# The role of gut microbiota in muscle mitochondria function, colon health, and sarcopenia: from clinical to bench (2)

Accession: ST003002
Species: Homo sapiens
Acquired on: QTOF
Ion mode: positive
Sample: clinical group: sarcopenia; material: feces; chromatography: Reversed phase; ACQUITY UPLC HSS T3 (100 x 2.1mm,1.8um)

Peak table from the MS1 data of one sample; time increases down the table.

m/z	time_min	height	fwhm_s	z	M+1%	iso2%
371.159	4.57	3.5e2	4	-	-	-
167.106	4.57	3.4e2	3	-	-	-
196.097	4.57	2.8e2	4	-	-	-
221.132	4.57	5.2e2	2	-	-	-
311.145	4.57	3.3e2	9	-	-	-
379.150	4.58	4.8e2	2	-	-	-
197.153	4.58	4.1e2	10	-	-	-
374.289	4.58	3.9e2	5	-	-	-
79.055	4.58	3.5e2	5	-	-	-
349.175	4.58	2.8e2	3	-	-	-
109.065	4.58	2.8e2	5	-	-	-
95.085	4.59	4.8e2	9	-	-	-
348.145	4.59	3.7e2	3	-	-	-
350.215	4.59	3.0e2	5	-	-	-
235.027	4.60	9.9e2	3	-	-	-
292.227	4.60	5.8e2	3	-	-	-
332.996	4.60	5.4e2	4	-	-	-
237.185	4.60	3.8e2	2	-	-	-
224.091	4.60	3.4e2	2	-	-	-
257.010	4.61	9.1e2	3	-	-	-
639.300	4.61	8.2e2	8	1	39	-
333.040	4.61	6.8e2	2	-	-	-
357.117	4.61	6.7e2	2	-	-	-
468.306	4.61	4.3e2	5	-	-	-
175.007	4.62	1.0e3	4	-	-	-
659.303	4.62	9.4e2	2	-	-	-
224.186	4.62	6.7e2	4	-	-	-
245.115	4.62	6.6e2	4	-	-	-
166.087	4.62	6.1e2	2	-	-	-
180.102	4.62	5.4e2	6	-	-	-
133.086	4.62	5.3e2	4	-	-	-
301.154	4.62	5.1e2	2	-	-	-
194.081	4.62	4.9e2	2	-	-	-
337.132	4.62	4.5e2	2	-	-	-
381.158	4.62	4.4e2	2	-	-	-
325.154	4.62	3.4e2	6	-	-	-
608.314	4.62	2.9e2	2	-	-	-
151.096	4.62	1.0e3	6	-	-	-
123.081	4.62	4.0e2	10	-	-	-
213.148	4.63	5.0e2	10	-	-	-
179.107	4.63	3.4e2	7	-	-	-
269.137	4.63	3.4e2	4	-	-	-
145.123	4.63	2.9e2	2	-	-	-
202.126	4.64	1.2e3	3	-	-	-
107.967	4.65	3.3e2	5	-	-	-
253.180	4.65	3.1e2	3	-	-	-
332.206	4.66	5.0e2	30	-	-	-
365.193	4.66	4.6e2	10	-	-	-
309.167	4.66	4.3e2	10	-	-	-
317.175	4.67	6.0e2	2	-	-	-
196.134	4.67	4.8e2	3	-	-	-
335.184	4.67	3.8e2	3	-	-	-
307.190	4.67	3.1e2	10	-	-	-
303.134	4.67	1.2e3	3	-	-	-
357.141	4.67	1.0e3	3	-	-	-
335.159	4.67	8.8e2	3	-	-	-
408.165	4.67	8.3e2	2	-	-	-
413.120	4.67	4.2e2	2	-	-	-
155.047	4.68	1.1e3	3	-	-	-
589.301	4.68	4.6e2	3	-	-	-
326.211	4.69	8.6e2	3	-	-	-
127.015	4.69	7.1e2	2	-	-	-
281.046	4.69	4.7e2	2	-	-	-
315.136	4.72	7.3e2	7	-	-	-
343.163	4.72	6.0e2	13	-	-	-
608.314	4.72	2.7e2	4	-	-	-
635.279	4.72	5.4e2	7	-	-	-
267.121	4.72	4.6e2	3	-	-	-
336.253	4.75	1.0e3	3	-	-	-
357.117	4.75	4.4e2	2	-	-	-
130.159	4.78	3.6e2	5	-	-	-
575.284	4.83	4.2e2	2	-	-	-
265.140	4.84	3.3e2	4	-	-	-
107.967	4.84	3.1e2	3	-	-	-
430.331	4.86	4.5e2	9	-	-	-
448.222	4.86	3.4e2	2	-	-	-
363.300	4.87	7.6e2	3	-	-	-
249.147	4.87	2.9e2	4	-	-	-
102.969	4.87	4.7e2	24	-	-	-
223.132	4.88	3.8e2	5	-	-	-
322.106	4.88	3.8e2	2	-	-	-
239.126	4.88	3.1e2	5	-	-	-
95.049	4.88	3.0e2	3	-	-	-
99.044	4.89	4.4e2	36	-	-	-
199.133	4.89	3.7e2	21	-	-	-
261.101	4.90	4.4e2	42	-	-	-
332.206	4.90	3.2e2	9	-	-	-
80.948	4.90	2.3e2	5	-	-	-
175.028	4.91	3.6e2	20	-	-	-
159.992	4.91	3.0e2	3	-	-	-
291.195	4.91	3.0e2	15	-	-	-
351.191	4.92	8.3e2	6	-	-	-
301.154	4.93	1.2e3	3	-	-	-
240.123	4.93	1.1e3	3	-	-	-
232.094	4.93	7.7e2	3	-	-	-
403.162	4.93	5.6e2	2	-	-	-
336.253	4.95	9.2e2	6	-	-	-
308.221	4.95	7.2e2	4	-	-	-
607.311	4.97	1.1e3	14	1	28	-
264.113	4.97	7.4e2	3	-	-	-
253.180	4.99	3.6e2	12	-	-	-
327.215	4.99	2.8e2	12	-	-	-
448.341	5.00	8.0e2	7	-	-	-
95.085	5.00	4.6e2	18	-	-	-
289.180	5.00	2.5e2	4	-	-	-
80.948	5.01	2.9e2	3	-	-	-
239.126	5.01	2.8e2	8	-	-	-
334.236	5.01	2.5e2	2	-	-	-
257.080	5.01	5.8e2	3	-	-	-
127.075	5.01	4.8e2	58	-	-	-
473.250	5.01	4.7e2	2	-	-	-
169.086	5.01	3.4e2	2	-	-	-
159.992	5.01	3.0e2	6	-	-	-
195.138	5.03	8.7e2	52	-	-	-
293.172	5.03	3.3e2	2	-	-	-
309.205	5.04	1.0e3	48	-	-	-
396.270	5.04	3.8e2	3	-	-	-
243.158	5.04	2.5e2	3	-	-	-
385.147	5.05	7.6e2	2	-	-	-
265.141	5.05	6.4e2	39	-	-	-
297.168	5.05	4.1e2	39	-	-	-
227.164	5.05	4.0e2	17	-	-	-
213.148	5.06	6.2e2	58	-	-	-
267.120	5.06	4.2e2	12	-	-	-
363.177	5.06	3.6e2	39	-	-	-
339.178	5.06	3.5e2	41	-	-	-
223.132	5.06	3.5e2	10	-	-	-
293.136	5.06	3.4e2	8	-	-	-
529.889	5.06	3.0e2	11	-	-	-
291.158	5.06	2.9e2	6	-	-	-
113.060	5.06	4.7e2	30	-	-	-
193.121	5.07	3.7e2	31	-	-	-
253.179	5.07	3.1e2	4	-	-	-
333.181	5.08	1.1e3	3	-	-	-
225.148	5.08	7.1e2	38	-	-	-
387.189	5.08	5.4e2	2	-	-	-
255.159	5.08	5.3e2	48	-	-	-
414.336	5.11	8.5e2	3	-	-	-
381.311	5.11	6.4e2	4	-	-	-
259.939	5.11	3.3e2	10	-	-	-
545.311	5.12	6.4e2	6	-	-	-
432.347	5.12	5.6e2	7	-	-	-
337.162	5.12	4.1e2	31	-	-	-
281.135	5.12	3.2e2	4	-	-	-
97.065	5.12	2.9e2	4	-	-	-
347.182	5.13	5.4e2	124	-	-	-
98.070	5.14	1.2e3	3	-	-	-
242.130	5.14	7.5e2	3	-	-	-
349.175	5.14	6.1e2	4	-	-	-
70.056	5.14	4.0e2	2	-	-	-
345.051	5.15	9.9e2	3	-	-	-
114.064	5.15	9.6e2	4	-	-	-
259.096	5.16	7.7e2	3	-	-	-
163.042	5.16	5.6e2	2	-	-	-
146.071	5.16	5.5e2	2	-	-	-
133.032	5.16	3.9e2	2	-	-	-
80.948	5.16	2.7e2	5	-	-	-
605.332	5.16	5.1e2	4	-	-	-
295.152	5.17	5.0e2	48	-	-	-
446.325	5.18	3.2e2	3	-	-	-
359.160	5.19	3.8e2	2	-	-	-
242.175	5.19	3.5e2	2	-	-	-
211.169	5.20	5.9e2	21	-	-	-
251.163	5.21	6.7e2	42	-	-	-
267.157	5.21	6.5e2	65	-	-	-
387.189	5.21	6.0e2	2	-	-	-
173.961	5.21	3.5e2	2	-	-	-
199.133	5.21	3.3e2	5	-	-	-
159.992	5.21	2.8e2	4	-	-	-
307.189	5.22	7.8e2	44	-	-	-
309.167	5.22	4.2e2	51	-	-	-
319.163	5.25	4.3e2	9	-	-	-
79.055	5.25	2.4e2	4	-	-	-
365.193	5.26	8.2e2	57	-	-	-
212.165	5.26	3.4e2	2	-	-	-
269.136	5.26	3.3e2	5	-	-	-
253.180	5.26	3.1e2	5	-	-	-
293.136	5.26	3.1e2	10	-	-	-
207.138	5.26	2.6e2	5	-	-	-
85.065	5.26	3.8e2	15	-	-	-
432.347	5.27	3.4e2	2	-	-	-
189.079	5.29	4.8e2	2	-	-	-
130.065	5.29	3.9e2	2	-	-	-
327.216	5.29	2.7e2	4	-	-	-
95.085	5.30	6.1e2	54	-	-	-
183.138	5.30	3.8e2	8	-	-	-
307.151	5.30	3.5e2	12	-	-	-
95.049	5.30	3.4e2	10	-	-	-
249.041	5.31	6.3e2	4	-	-	-
222.147	5.31	6.1e2	9	-	-	-
325.026	5.31	5.0e2	2	-	-	-
281.173	5.31	5.6e2	78	-	-	-
167.038	5.31	4.4e2	2	-	-	-
377.280	5.31	4.2e2	3	-	-	-
81.070	5.32	5.9e2	30	-	-	-
277.142	5.32	5.8e2	8	-	-	-
289.179	5.32	2.7e2	6	-	-	-
587.284	5.33	5.1e2	2	-	-	-
381.187	5.33	3.6e2	27	-	-	-
189.023	5.34	6.6e2	3	-	-	-
317.149	5.34	5.0e2	4	-	-	-
200.164	5.36	1.0e3	11	-	-	-
271.024	5.36	6.9e2	3	-	-	-
347.012	5.36	4.7e2	2	-	-	-
141.091	5.36	3.4e2	2	-	-	-
332.206	5.36	3.1e2	11	-	-	-
159.992	5.36	2.9e2	10	-	-	-
113.060	5.38	3.1e2	15	-	-	-
175.028	5.38	2.8e2	9	-	-	-
291.157	5.38	2.7e2	7	-	-	-
193.121	5.39	4.2e2	14	-	-	-
276.159	5.40	8.7e2	3	-	-	-
367.209	5.40	7.7e2	41	-	-	-
102.969	5.40	3.1e2	8	-	-	-
327.217	5.40	2.7e2	3	-	-	-
216.195	5.41	9.4e2	3	-	-	-
353.230	5.41	4.6e2	5	-	-	-
238.178	5.41	3.0e2	2	-	-	-
321.167	5.42	4.9e2	73	-	-	-
240.987	5.44	4.1e2	73	-	-	-
472.341	5.44	4.0e2	3	-	-	-
80.948	5.44	3.6e2	10	-	-	-
379.150	5.45	7.8e2	3	-	-	-
273.160	5.45	3.8e2	2	-	-	-
317.149	5.46	2.8e2	3	-	-	-
223.132	5.46	2.5e2	5	-	-	-
377.230	5.46	3.7e2	3	-	-	-
183.137	5.46	2.6e2	3	-	-	-
349.198	5.47	7.4e2	94	-	-	-
269.174	5.48	3.4e2	12	-	-	-
325.199	5.49	6.1e2	75	-	-	-
239.164	5.49	6.0e2	45	-	-	-
418.212	5.51	9.5e2	5	-	-	-
193.973	5.51	2.7e2	5	-	-	-
80.948	5.51	3.4e2	5	-	-	-
267.195	5.52	8.5e2	52	-	-	-
95.049	5.52	3.6e2	2	-	-	-
175.028	5.54	2.7e2	5	-	-	-
395.197	5.55	6.4e2	5	-	-	-
320.295	5.55	5.6e2	8	-	-	-
395.291	5.55	4.8e2	4	-	-	-
141.091	5.55	2.8e2	5	-	-	-
337.237	5.57	5.8e2	4	-	-	-
393.203	5.57	3.3e2	2	-	-	-
349.176	5.58	7.1e2	7	-	-	-
379.295	5.58	5.5e2	3	-	-	-
251.125	5.58	4.9e2	49	-	-	-
207.138	5.58	4.1e2	16	-	-	-
211.133	5.59	6.4e2	5	-	-	-
241.104	5.59	5.4e2	4	-	-	-
363.177	5.60	2.5e2	6	-	-	-
277.140	5.60	3.0e2	9	-	-	-
360.237	5.61	6.2e2	73	-	-	-
159.993	5.61	2.7e2	3	-	-	-
338.967	5.62	7.3e2	51	-	-	-
293.211	5.62	3.3e2	8	-	-	-
111.000	5.63	9.9e2	4	-	-	-
93.057	5.64	4.5e2	3	-	-	-
130.024	5.65	1.1e3	4	-	-	-
371.157	5.65	6.6e2	3	-	-	-
251.013	5.65	6.0e2	4	-	-	-
139.005	5.65	5.8e2	3	-	-	-
369.224	5.65	5.1e2	3	-	-	-
427.266	5.65	8.4e2	6	-	-	-
396.325	5.65	6.0e2	3	-	-	-
225.184	5.67	4.2e2	46	-	-	-
249.146	5.68	7.2e2	62	-	-	-
279.157	5.68	6.6e2	68	-	-	-
102.969	5.68	3.3e2	4	-	-	-
716.317	5.69	5.8e2	3	-	-	-
295.151	5.69	3.8e2	16	-	-	-
361.284	5.70	3.4e2	2	-	-	-
319.164	5.71	5.0e2	31	-	-	-
247.168	5.71	4.1e2	23	-	-	-
311.221	5.71	3.3e2	7	-	-	-
113.060	5.71	2.8e2	4	-	-	-
99.044	5.72	3.6e2	7	-	-	-
283.190	5.73	5.2e2	70	-	-	-
82.998	5.73	3.2e2	4	-	-	-
277.143	5.74	1.3e3	3	-	-	-
383.327	5.74	8.3e2	3	-	-	-
220.094	5.74	6.7e2	3	-	-	-
130.065	5.74	4.1e2	3	-	-	-
141.090	5.74	3.6e2	3	-	-	-
363.176	5.74	2.5e2	6	-	-	-
209.154	5.75	8.3e2	60	-	-	-
205.106	5.75	7.6e2	3	-	-	-
471.183	5.75	5.3e2	2	-	-	-
335.159	5.75	9.2e2	5	-	-	-
378.247	5.75	4.5e2	17	-	-	-
297.168	5.75	2.9e2	3	-	-	-
251.125	5.75	2.5e2	5	-	-	-
323.183	5.76	9.8e2	78	-	-	-
365.171	5.76	4.5e2	6	-	-	-
265.179	5.77	1.1e3	52	-	-	-
227.164	5.77	8.8e2	32	-	-	-
460.341	5.78	4.3e2	3	-	-	-
339.178	5.78	3.8e2	7	-	-	-
317.149	5.79	9.6e2	4	-	-	-
361.285	5.79	5.1e2	3	-	-	-
198.185	5.80	3.0e2	2	-	-	-
253.142	5.80	2.8e2	3	-	-	-
259.939	5.80	2.4e2	4	-	-	-
342.227	5.80	6.0e2	62	-	-	-
295.020	5.80	4.9e2	2	-	-	-
193.973	5.80	2.7e2	7	-	-	-
383.203	5.81	4.3e2	56	-	-	-
253.180	5.83	3.0e2	5	-	-	-
382.154	5.84	5.2e2	2	-	-	-
99.980	5.84	2.6e2	2	-	-	-
300.217	5.85	5.3e2	49	-	-	-
353.230	5.87	1.1e3	4	-	-	-
127.076	5.87	3.3e2	5	-	-	-
305.172	5.88	9.0e2	56	-	-	-
348.274	5.88	5.1e2	6	-	-	-
482.227	5.88	5.1e2	7	-	-	-
321.145	5.88	4.6e2	3	-	-	-
354.263	5.90	3.6e2	2	-	-	-
94.041	5.91	5.3e2	215	-	-	-
207.137	5.95	3.4e2	17	-	-	-
341.193	5.96	4.0e2	42	-	-	-
207.159	5.96	3.2e2	5	-	-	-
214.180	5.97	3.5e2	6	-	-	-
261.101	5.98	2.9e2	2	-	-	-
265.141	5.99	3.2e2	3	-	-	-
331.165	6.00	1.2e3	4	1	35	-
95.049	6.00	3.3e2	3	-	-	-
393.224	6.00	3.1e2	5	-	-	-
220.083	6.00	5.9e2	2	-	-	-
237.147	6.01	2.8e2	3	-	-	-
488.297	6.02	1.1e3	3	-	-	-
448.305	6.02	8.6e2	3	-	-	-
430.294	6.02	4.6e2	2	-	-	-
311.221	6.02	3.5e2	13	-	-	-
378.248	6.03	3.8e2	16	-	-	-
187.064	6.04	2.8e2	6	-	-	-
397.228	6.05	7.7e2	3	-	-	-
363.190	6.06	5.7e2	2	-	-	-
293.173	6.06	4.1e2	29	-	-	-
240.987	6.06	3.8e2	9	-	-	-
381.310	6.07	5.3e2	5	-	-	-
354.264	6.07	4.0e2	3	-	-	-
251.163	6.08	3.3e2	3	-	-	-
383.203	6.08	3.3e2	14	-	-	-
99.980	6.09	3.1e2	5	-	-	-
359.160	6.11	7.9e2	3	-	-	-
318.227	6.11	6.0e2	44	-	-	-
714.303	6.11	4.7e2	5	-	-	-
321.168	6.11	3.4e2	7	-	-	-
80.948	6.11	2.9e2	6	-	-	-
542.289	6.12	4.6e2	3	-	-	-
207.158	6.12	3.1e2	8	-	-	-
253.180	6.13	4.7e2	15	-	-	-
213.148	6.13	2.5e2	4	-	-	-
363.190	6.14	6.1e2	3	-	-	-
247.086	6.17	3.7e2	2	-	-	-
335.219	6.20	1.0e3	58	-	-	-
298.274	6.20	5.2e2	5	-	-	-
89.060	6.21	8.1e2	6	-	-	-
385.114	6.21	5.7e2	4	-	-	-
306.086	6.21	5.0e2	4	-	-	-
145.123	6.22	6.4e2	5	-	-	-
287.134	6.22	4.0e2	4	-	-	-
490.352	6.24	3.8e2	3	-	-	-
362.305	6.29	4.3e2	3	-	-	-
285.290	6.33	3.8e2	5	-	-	-
209.154	6.33	3.3e2	6	-	-	-
534.261	6.35	2.9e2	6	-	-	-
293.172	6.35	2.8e2	4	-	-	-
256.263	6.37	5.1e2	6	-	-	-
342.227	6.39	3.2e2	14	-	-	-
186.119	6.39	2.8e2	8	-	-	-
281.173	6.39	3.9e2	19	-	-	-
249.146	6.39	3.1e2	11	-	-	-
406.352	6.43	1.2e3	4	-	-	-
592.319	6.45	5.1e2	16	-	-	-
325.199	6.45	3.1e2	5	-	-	-
290.269	6.46	6.4e2	3	-	-	-
157.974	6.46	2.8e2	5	-	-	-
209.153	6.46	2.8e2	5	-	-	-
294.136	6.48	2.9e2	3	-	-	-
223.169	6.50	5.3e2	85	-	-	-
241.180	6.50	5.3e2	58	-	-	-
227.164	6.51	3.6e2	14	-	-	-
369.224	6.51	2.9e2	7	-	-	-
263.162	6.53	6.3e2	31	-	-	-
81.070	6.54	5.4e2	18	-	-	-
272.258	6.54	4.1e2	2	-	-	-
229.139	6.54	4.0e2	22	-	-	-
313.237	6.54	3.6e2	12	-	-	-
279.157	6.54	3.4e2	6	-	-	-
325.199	6.55	3.2e2	5	-	-	-
80.948	6.55	2.8e2	3	-	-	-
206.147	6.56	2.4e2	5	-	-	-
448.305	6.57	7.3e2	3	-	-	-
188.111	6.58	5.9e2	33	-	-	-
88.048	6.58	4.1e2	9	-	-	-
240.233	6.59	4.7e2	3	-	-	-
448.222	6.61	5.4e2	3	-	-	-
82.998	6.61	3.2e2	2	-	-	-
